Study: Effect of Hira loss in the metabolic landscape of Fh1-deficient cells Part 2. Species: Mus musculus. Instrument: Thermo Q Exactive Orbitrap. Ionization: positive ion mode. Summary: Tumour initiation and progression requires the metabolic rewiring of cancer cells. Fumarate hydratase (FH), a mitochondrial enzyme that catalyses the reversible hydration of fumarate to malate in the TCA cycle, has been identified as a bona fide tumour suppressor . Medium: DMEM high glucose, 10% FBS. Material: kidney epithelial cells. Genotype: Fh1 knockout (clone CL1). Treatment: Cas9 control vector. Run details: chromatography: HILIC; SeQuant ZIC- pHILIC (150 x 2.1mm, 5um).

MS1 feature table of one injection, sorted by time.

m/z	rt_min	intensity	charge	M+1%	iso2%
254.994	8.59	1.1e5	-	-	-
433.283	8.59	1.1e5	-	-	-
99.055	8.61	1.7e5	-	-	-
235.092	8.61	1.2e5	-	-	-
98.984	8.63	6.5e5	-	-	-
136.062	8.63	4.4e5	-	-	-
503.123	8.63	1.4e5	-	-	-
125.107	8.63	1.4e5	-	-	-
139.050	8.65	1.2e5	-	-	-
403.232	8.67	9.9e5	-	-	-
197.103	8.67	6.8e5	-	-	-
582.201	8.67	4.9e5	1	29	-
138.066	8.70	1.5e5	-	-	-
241.154	8.72	6.1e5	-	-	-
371.113	8.72	5.8e5	1	14	-
163.053	8.72	2.2e5	-	-	-
354.285	8.74	1.1e5	-	-	-
88.076	8.76	5.7e5	-	-	-
247.129	8.76	4.6e5	-	-	-
332.005	8.76	3.2e5	-	-	-
90.055	8.78	1.0e6	-	-	-
141.113	8.78	5.9e5	-	-	-
114.066	8.80	5.8e5	-	-	-
204.098	8.80	4.1e5	-	-	-
140.011	8.80	3.2e5	-	-	-
127.087	8.80	1.8e5	-	-	-
86.060	8.82	5.8e5	-	-	-
786.164	8.82	3.3e5	1	41	-
477.309	8.82	1.2e5	-	-	-
226.080	8.82	1.2e5	-	-	-
183.102	8.84	1.3e5	-	-	-
172.133	8.84	1.1e5	-	-	-
415.185	8.84	1.1e5	-	-	-
656.252	8.86	5.6e5	-	-	-
461.139	8.86	1.9e5	-	-	-
187.071	8.86	1.4e5	-	-	-
247.058	8.88	1.2e6	1	5	-
269.039	8.88	3.5e5	-	-	-
186.124	8.88	2.2e5	-	-	-
440.205	8.88	1.9e5	-	-	-
472.208	8.88	1.4e5	-	-	-
474.161	8.88	1.4e5	-	-	-
150.112	8.88	1.3e5	-	-	-
480.127	8.91	3.1e5	-	-	-
212.124	8.91	2.2e5	-	-	-
191.128	8.91	1.2e5	-	-	-
342.202	8.93	4.4e5	1	17	-
234.108	8.93	3.2e5	-	-	-
506.296	8.93	2.1e5	-	-	-
657.255	8.93	1.7e5	-	-	-
425.214	8.93	1.5e5	-	-	-
189.100	8.93	1.3e5	-	-	-
105.074	8.95	4.3e5	-	-	-
157.097	8.95	2.6e5	-	-	-
427.154	8.95	1.9e5	-	-	-
425.177	8.95	1.4e5	-	-	-
430.071	8.95	1.3e5	-	-	-
73.065	8.95	1.1e5	-	-	-
256.093	8.97	1.1e6	1	10	-
180.087	8.97	9.5e5	1	8	-
120.065	8.97	7.1e5	-	-	-
171.076	8.97	5.3e5	-	-	-
263.074	8.97	4.0e5	-	-	-
467.180	8.97	2.1e5	-	-	-
550.708	8.97	1.7e5	-	-	-
177.054	8.97	1.2e5	-	-	-
134.081	8.99	6.8e5	-	-	-
257.149	8.99	4.0e5	-	-	-
240.107	8.99	3.1e5	-	-	-
486.280	8.99	2.2e5	-	-	-
297.117	8.99	2.0e5	-	-	-
172.097	8.99	1.5e5	-	-	-
212.058	8.99	1.2e5	-	-	-
188.094	8.99	1.2e5	-	-	-
171.105	8.99	1.2e5	-	-	-
229.118	9.01	1.0e6	-	-	-
344.091	9.01	6.5e5	1	15	-
212.183	9.01	1.3e5	-	-	-
279.118	9.01	1.2e5	-	-	-
432.068	9.01	1.1e5	-	-	-
149.023	9.03	3.9e5	-	-	-
129.066	9.03	2.7e5	-	-	-
297.148	9.03	1.2e5	-	-	-
216.066	9.05	7.5e5	-	-	-
102.055	9.05	6.8e5	-	-	-
106.086	9.05	4.8e5	-	-	-
209.069	9.05	1.6e5	-	-	-
361.221	9.05	1.5e5	-	-	-
405.172	9.05	1.4e5	-	-	-
172.110	9.05	1.4e5	-	-	-
375.224	9.05	1.3e5	-	-	-
486.223	9.05	1.2e5	-	-	-
382.200	9.07	7.4e5	1	22	-
98.984	9.07	6.4e5	-	-	-
144.982	9.07	5.6e5	-	-	-
146.081	9.07	3.6e5	-	-	-
369.152	9.07	2.1e5	-	-	-
472.240	9.07	1.6e5	-	-	-
405.199	9.09	2.8e5	-	-	-
193.082	9.09	2.1e5	-	-	-
257.124	9.09	1.9e5	-	-	-
445.666	9.09	1.8e5	-	-	-
414.140	9.09	1.6e5	-	-	-
259.092	9.09	1.3e5	-	-	-
147.080	9.09	1.2e5	-	-	-
230.122	9.09	1.2e5	-	-	-
148.097	9.11	9.2e5	1	6	-
339.621	9.11	4.7e5	-	-	-
385.128	9.11	4.7e5	1	21	-
596.216	9.11	3.7e5	-	-	-
111.066	9.11	3.5e5	-	-	-
234.065	9.11	2.3e5	-	-	-
286.139	9.11	1.6e5	-	-	-
327.141	9.11	1.4e5	-	-	-
212.072	9.11	1.4e5	-	-	-
180.159	9.11	1.2e5	-	-	-
275.103	9.14	9.3e5	1	10	-
88.076	9.14	6.5e5	-	-	-
602.189	9.14	2.9e5	-	-	-
505.144	9.14	1.6e5	-	-	-
288.225	9.14	1.4e5	-	-	-
610.183	9.14	1.4e5	-	-	-
268.104	9.14	1.2e5	-	-	-
174.992	9.16	2.1e5	-	-	-
212.055	9.16	1.7e5	-	-	-
86.096	9.16	1.6e5	-	-	-
154.086	9.16	1.5e5	-	-	-
335.158	9.16	1.1e5	-	-	-
565.123	9.18	1.7e5	-	-	-
372.232	9.18	1.3e5	-	-	-
189.123	9.18	1.3e5	-	-	-
194.080	9.18	1.2e5	-	-	-
247.227	9.18	1.1e5	-	-	-
424.186	9.20	3.3e5	-	-	-
466.227	9.20	2.5e5	-	-	-
101.071	9.20	2.0e5	-	-	-
112.087	9.20	1.9e5	-	-	-
492.117	9.20	1.5e5	-	-	-
240.170	9.20	1.2e5	-	-	-
446.066	9.22	6.6e5	-	-	-
120.101	9.22	5.1e5	-	-	-
168.077	9.22	4.5e5	-	-	-
212.078	9.22	3.6e5	-	-	-
354.035	9.22	2.6e5	-	-	-
120.057	9.22	2.3e5	-	-	-
235.154	9.22	2.1e5	-	-	-
524.216	9.22	1.5e5	-	-	-
432.233	9.22	1.4e5	-	-	-
521.216	9.22	1.1e5	-	-	-
120.078	9.24	6.5e5	-	-	-
196.080	9.24	4.7e5	-	-	-
308.114	9.24	3.8e5	-	-	-
288.253	9.24	3.7e5	-	-	-
143.081	9.24	3.6e5	-	-	-
228.123	9.24	3.5e5	-	-	-
421.200	9.24	2.7e5	-	-	-
406.131	9.24	2.6e5	-	-	-
120.074	9.24	2.4e5	-	-	-
122.081	9.24	1.8e5	-	-	-
213.122	9.24	1.7e5	-	-	-
283.101	9.24	1.7e5	-	-	-
100.112	9.24	1.6e5	-	-	-
222.170	9.24	1.6e5	-	-	-
210.113	9.24	1.5e5	-	-	-
137.079	9.24	1.5e5	-	-	-
161.092	9.26	1.2e6	-	-	-
331.153	9.26	1.1e6	1	14	-
133.061	9.26	1.0e6	-	-	-
502.275	9.26	5.2e5	-	-	-
98.060	9.26	4.7e5	-	-	-
304.100	9.26	2.7e5	-	-	-
330.072	9.26	2.3e5	-	-	-
176.092	9.26	2.2e5	-	-	-
330.096	9.26	2.1e5	-	-	-
450.059	9.26	1.9e5	-	-	-
399.144	9.26	1.4e5	-	-	-
213.094	9.28	9.8e5	-	-	-
358.197	9.28	9.3e5	1	25	-
84.044	9.28	9.1e5	-	-	-
522.290	9.28	4.9e5	-	-	-
97.076	9.28	3.7e5	-	-	-
219.047	9.28	3.3e5	-	-	-
439.210	9.28	3.2e5	-	-	-
422.183	9.28	2.8e5	-	-	-
142.086	9.28	2.8e5	-	-	-
394.189	9.28	2.5e5	-	-	-
164.029	9.28	2.3e5	-	-	-
204.056	9.28	1.9e5	-	-	-
505.221	9.28	1.8e5	-	-	-
117.091	9.28	1.5e5	-	-	-
261.121	9.30	9.2e5	-	-	-
391.101	9.30	6.4e5	-	-	-
212.108	9.30	5.7e5	-	-	-
212.064	9.30	5.1e5	-	-	-
212.127	9.30	4.5e5	-	-	-
125.071	9.30	4.4e5	-	-	-
236.081	9.30	3.2e5	-	-	-
88.112	9.30	3.1e5	-	-	-
155.043	9.30	2.0e5	-	-	-
215.102	9.30	2.0e5	-	-	-
390.105	9.30	2.0e5	-	-	-
246.133	9.30	2.0e5	-	-	-
410.183	9.30	1.9e5	-	-	-
279.101	9.30	1.8e5	-	-	-
215.023	9.30	1.7e5	-	-	-
142.948	9.30	1.7e5	-	-	-
244.118	9.30	1.6e5	-	-	-
212.103	9.32	9.6e5	-	-	-
120.069	9.32	8.7e5	-	-	-
195.088	9.32	7.3e5	-	-	-
233.063	9.32	5.9e5	-	-	-
244.079	9.32	5.7e5	-	-	-
120.102	9.32	4.2e5	-	-	-
212.012	9.32	3.8e5	-	-	-
270.148	9.32	3.0e5	-	-	-
488.177	9.32	2.1e5	-	-	-
380.151	9.32	1.9e5	-	-	-
317.173	9.32	1.8e5	-	-	-
103.052	9.32	1.8e5	-	-	-
444.150	9.32	1.8e5	-	-	-
400.114	9.32	1.6e5	-	-	-
162.095	9.32	1.3e5	-	-	-
266.099	9.32	1.3e5	-	-	-
448.063	9.34	5.0e5	-	-	-
260.160	9.34	3.3e5	-	-	-
212.177	9.34	2.8e5	-	-	-
160.097	9.34	2.8e5	-	-	-
139.015	9.34	2.4e5	-	-	-
126.091	9.34	1.8e5	-	-	-
399.600	9.34	1.6e5	-	-	-
116.107	9.34	1.6e5	-	-	-
224.128	9.34	1.5e5	-	-	-
129.138	9.34	1.5e5	-	-	-
170.129	9.34	1.3e5	-	-	-
142.047	9.34	1.2e5	-	-	-
189.087	9.34	1.1e5	-	-	-
523.294	9.34	1.1e5	-	-	-
88.076	9.36	8.5e5	-	-	-
212.072	9.36	2.7e5	-	-	-
101.071	9.36	2.1e5	-	-	-
383.115	9.36	1.8e5	-	-	-
332.053	9.36	1.7e5	-	-	-
276.107	9.36	1.2e5	-	-	-
215.094	9.38	7.3e5	-	-	-
378.133	9.38	5.7e5	-	-	-
212.179	9.38	3.7e5	-	-	-
168.069	9.38	2.1e5	-	-	-
246.181	9.38	2.1e5	-	-	-
127.086	9.38	2.0e5	-	-	-
213.122	9.38	1.7e5	-	-	-
405.172	9.38	1.6e5	-	-	-
262.124	9.38	1.4e5	-	-	-
146.027	9.38	1.2e5	-	-	-
371.099	9.38	1.2e5	-	-	-
194.117	9.40	1.2e6	-	-	-
335.095	9.40	7.4e5	1	19	-
308.091	9.40	6.7e5	-	-	-
236.150	9.40	3.1e5	-	-	-
279.159	9.40	3.0e5	-	-	-
282.118	9.40	2.7e5	-	-	-
546.182	9.40	2.5e5	-	-	-
434.085	9.40	1.6e5	-	-	-
314.084	9.40	1.4e5	-	-	-
226.180	9.40	1.3e5	-	-	-
114.091	9.43	1.1e6	-	-	-
560.205	9.43	5.2e5	1	31	-
349.135	9.43	4.3e5	-	-	-
349.139	9.43	4.2e5	-	-	-
570.179	9.43	3.8e5	-	-	-
146.980	9.43	2.9e5	-	-	-
344.034	9.43	2.6e5	-	-	-
241.129	9.43	2.3e5	-	-	-
162.076	9.43	2.2e5	-	-	-
543.182	9.43	2.1e5	-	-	-
405.199	9.43	2.0e5	-	-	-
222.997	9.43	1.7e5	-	-	-
441.155	9.43	1.6e5	-	-	-
237.169	9.43	1.4e5	-	-	-
178.071	9.43	1.3e5	-	-	-
306.181	9.43	1.2e5	-	-	-
98.984	9.45	6.1e5	-	-	-
332.095	9.45	4.9e5	-	-	-
104.107	9.45	3.9e5	-	-	-
359.091	9.45	1.9e5	-	-	-
329.159	9.45	1.5e5	-	-	-
108.081	9.45	1.3e5	-	-	-
379.136	9.45	1.2e5	-	-	-
253.179	9.45	1.2e5	-	-	-
202.180	9.45	1.1e5	-	-	-
220.182	9.45	1.1e5	-	-	-
484.106	9.47	6.1e5	-	-	-
148.004	9.47	4.4e5	-	-	-
200.172	9.47	2.1e5	-	-	-
128.071	9.47	1.8e5	-	-	-
292.103	9.47	1.7e5	-	-	-
281.095	9.47	1.6e5	-	-	-
87.278	9.47	1.5e5	-	-	-
401.247	9.47	1.4e5	-	-	-
198.185	9.47	1.3e5	-	-	-
194.081	9.47	1.3e5	-	-	-
122.096	9.47	1.2e5	-	-	-
342.202	9.47	1.1e5	-	-	-
310.113	9.49	6.7e5	-	-	-
274.092	9.49	2.8e5	-	-	-
191.103	9.49	2.6e5	-	-	-
364.128	9.49	2.0e5	-	-	-
205.118	9.49	1.8e5	-	-	-
187.108	9.49	1.5e5	-	-	-
330.139	9.49	1.3e5	-	-	-
196.064	9.51	1.0e6	-	-	-
260.171	9.51	6.5e5	-	-	-
495.109	9.51	5.5e5	-	-	-
245.080	9.51	5.4e5	-	-	-
345.188	9.51	5.2e5	-	-	-
201.016	9.51	5.0e5	-	-	-
146.081	9.51	4.6e5	-	-	-
114.055	9.51	4.3e5	-	-	-
620.123	9.51	3.7e5	-	-	-
398.033	9.51	3.5e5	-	-	-
230.096	9.51	2.6e5	-	-	-
247.129	9.51	2.1e5	-	-	-
587.138	9.51	2.0e5	-	-	-
221.138	9.51	1.8e5	-	-	-
401.214	9.51	1.7e5	-	-	-
86.060	9.53	1.0e6	-	-	-
773.077	9.53	4.4e5	-	-	-
332.147	9.53	3.0e5	-	-	-
179.037	9.53	2.6e5	-	-	-
84.064	9.53	1.8e5	-	-	-
523.048	9.55	4.0e5	-	-	-
257.992	9.55	2.5e5	-	-	-
305.251	9.57	2.9e5	-	-	-
518.092	9.57	2.8e5	-	-	-
143.048	9.59	9.4e5	-	-	-
626.080	9.59	5.6e5	-	-	-
446.159	9.59	5.3e5	-	-	-
336.087	9.59	3.5e5	-	-	-
169.044	9.59	2.6e5	-	-	-
751.092	9.59	1.8e5	-	-	-
501.066	9.61	1.0e6	-	-	-
376.051	9.61	1.0e6	-	-	-
74.060	9.61	7.8e5	-	-	-
253.033	9.61	6.1e5	-	-	-
158.081	9.61	2.7e5	-	-	-
86.095	9.61	2.4e5	-	-	-
108.011	9.63	1.2e6	-	-	-
127.021	9.63	9.2e5	-	-	-
465.099	9.63	6.2e5	-	-	-
715.127	9.63	2.2e5	-	-	-
258.071	9.65	8.4e5	-	-	-
127.019	9.65	5.2e5	-	-	-
87.079	9.65	5.0e5	-	-	-
590.113	9.65	4.1e5	-	-	-
418.052	9.65	1.7e5	-	-	-
257.995	9.67	1.0e6	-	-	-
258.059	9.67	4.5e5	-	-	-
131.082	9.69	8.8e5	-	-	-
428.216	9.69	5.1e5	-	-	-
91.988	9.69	2.0e5	-	-	-
633.153	9.72	7.2e5	-	-	-
71.072	9.72	5.6e5	-	-	-
325.154	9.74	8.3e5	-	-	-
105.110	9.74	5.5e5	-	-	-
86.095	9.74	2.8e5	-	-	-
91.052	9.74	2.2e5	-	-	-
362.083	9.76	9.4e5	-	-	-
115.050	9.76	2.6e5	-	-	-
132.088	9.78	1.2e6	-	-	-
344.168	9.78	6.3e5	-	-	-
508.139	9.78	2.2e5	-	-	-
158.154	9.78	1.9e5	-	-	-
132.037	9.80	1.0e6	-	-	-
600.267	9.80	7.6e5	-	-	-
132.097	9.80	7.4e5	-	-	-
72.055	9.80	5.4e5	-	-	-
520.249	9.80	4.7e5	-	-	-
526.198	9.80	4.6e5	-	-	-
98.984	9.82	1.1e6	-	-	-
132.056	9.82	1.1e6	-	-	-
258.056	9.82	6.5e5	-	-	-
125.000	9.82	5.5e5	-	-	-
283.110	9.82	4.4e5	-	-	-
261.604	9.82	2.4e5	-	-	-
71.071	9.82	1.6e5	-	-	-
86.095	9.84	3.8e5	-	-	-
451.188	9.86	3.7e5	-	-	-
748.282	9.86	2.9e5	-	-	-
361.087	9.86	2.9e5	-	-	-
108.056	9.88	8.6e5	-	-	-
336.087	9.88	7.5e5	-	-	-
386.169	9.88	5.0e5	-	-	-
405.107	9.88	3.2e5	-	-	-
616.194	9.88	1.6e5	-	-	-
189.087	9.90	5.6e5	-	-	-
296.066	9.90	5.6e5	-	-	-
90.091	9.90	3.9e5	-	-	-
81.045	9.90	3.3e5	-	-	-
235.154	9.90	1.3e5	-	-	-
340.153	9.92	8.2e5	-	-	-
140.011	9.92	3.8e5	-	-	-
